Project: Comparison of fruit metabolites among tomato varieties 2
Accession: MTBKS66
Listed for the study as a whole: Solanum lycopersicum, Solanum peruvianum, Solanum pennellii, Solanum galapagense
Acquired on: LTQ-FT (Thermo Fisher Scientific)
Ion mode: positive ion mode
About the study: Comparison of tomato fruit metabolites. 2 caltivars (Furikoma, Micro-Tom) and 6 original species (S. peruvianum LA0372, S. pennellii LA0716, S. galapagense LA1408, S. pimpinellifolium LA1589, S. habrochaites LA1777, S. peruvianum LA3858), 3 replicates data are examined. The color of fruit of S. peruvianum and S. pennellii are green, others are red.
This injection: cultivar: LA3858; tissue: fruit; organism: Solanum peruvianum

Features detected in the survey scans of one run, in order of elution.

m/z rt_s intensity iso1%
242.087 451 1.0e4 -
378.025 451 7.8e3 -
378.043 451 7.3e3 -
818.910 453 1.5e4 -
324.207 454 1.2e4 -
250.209 456 1.2e4 -
266.232 457 1.9e4 -
1103.696 459 1.7e4 -
812.415 459 9.0e3 -
195.088 460 2.2e4 -
609.289 460 2.0e4 -
363.996 462 1.3e4 -
242.087 462 5.8e3 -
249.206 464 5.8e4 -
391.283 464 1.2e4 -
309.997 465 1.3e4 -
381.035 467 1.7e4 -
293.008 467 1.4e4 -
204.086 467 6.3e3 -
380.019 470 3.8e3 -
249.206 472 4.9e4 -
294.263 472 3.0e4 -
540.945 472 2.2e4 -
308.000 472 1.2e4 -
287.221 472 8.5e3 -
340.119 472 2.8e3 -
378.027 473 1.1e4 -
428.036 475 5.8e3 -
379.038 477 5.2e4 -
266.232 477 2.0e4 -
236.184 478 3.1e4 -
143.118 478 6.7e3 -
171.113 480 9.6e3 -
249.206 482 5.1e4 -
195.088 482 2.4e4 -
1146.749 482 7.3e3 -
325.112 482 5.8e3 -
380.041 482 4.0e3 -
324.207 483 1.3e4 -
163.060 483 6.7e3 -
378.042 483 6.2e3 -
361.053 485 1.4e4 -
195.113 485 9.0e3 -
311.019 485 8.0e3 -
427.029 485 7.4e3 -
340.123 487 4.7e4 -
154.086 487 9.9e3 -
811.379 487 4.9e3 -
293.008 488 1.6e4 -
323.097 488 1.1e4 -
321.961 488 8.0e3 -
369.186 488 7.8e3 -
610.274 490 1.9e4 -
476.175 490 6.6e3 -
340.119 490 4.2e3 -
305.086 492 1.6e4 -
348.070 492 1.1e4 -
341.155 492 6.5e3 -
332.046 492 5.9e3 -
195.113 493 8.3e3 -
361.053 495 1.1e4 -
625.275 495 5.3e3 -
154.086 497 9.8e3 -
810.931 497 7.2e3 -
249.206 499 4.9e4 -
540.946 499 2.3e4 -
753.064 499 5.2e3 -
391.284 500 1.3e4 -
207.159 500 1.2e4 -
540.937 500 3.7e3 -
142.097 502 5.2e3 -
195.088 504 2.0e4 -
379.042 505 3.4e3 -
171.113 507 1.8e4 -
324.207 507 1.1e4 -
308.091 509 3.4e4 -
218.066 509 1.6e4 -
607.263 509 6.1e3 -
376.100 509 3.5e3 -
249.206 510 4.4e4 -
266.232 510 2.2e4 -
204.087 510 9.3e3 -
1495.764 510 8.6e3 -
551.853 514 6.3e3 -
256.081 516 1.0e4 -
249.206 517 4.3e4 -
244.093 517 1.7e4 -
207.159 519 1.2e4 -
143.118 519 8.6e3 -
380.042 519 3.7e3 -
266.232 521 2.1e4 -
224.186 521 7.5e3 -
279.159 521 5.6e3 -
308.087 521 4.1e3 -
236.184 523 2.9e4 -
612.207 526 7.2e3 -
294.264 528 3.4e4 -
324.207 528 1.1e4 -
195.088 530 2.0e4 -
176.013 530 4.3e3 -
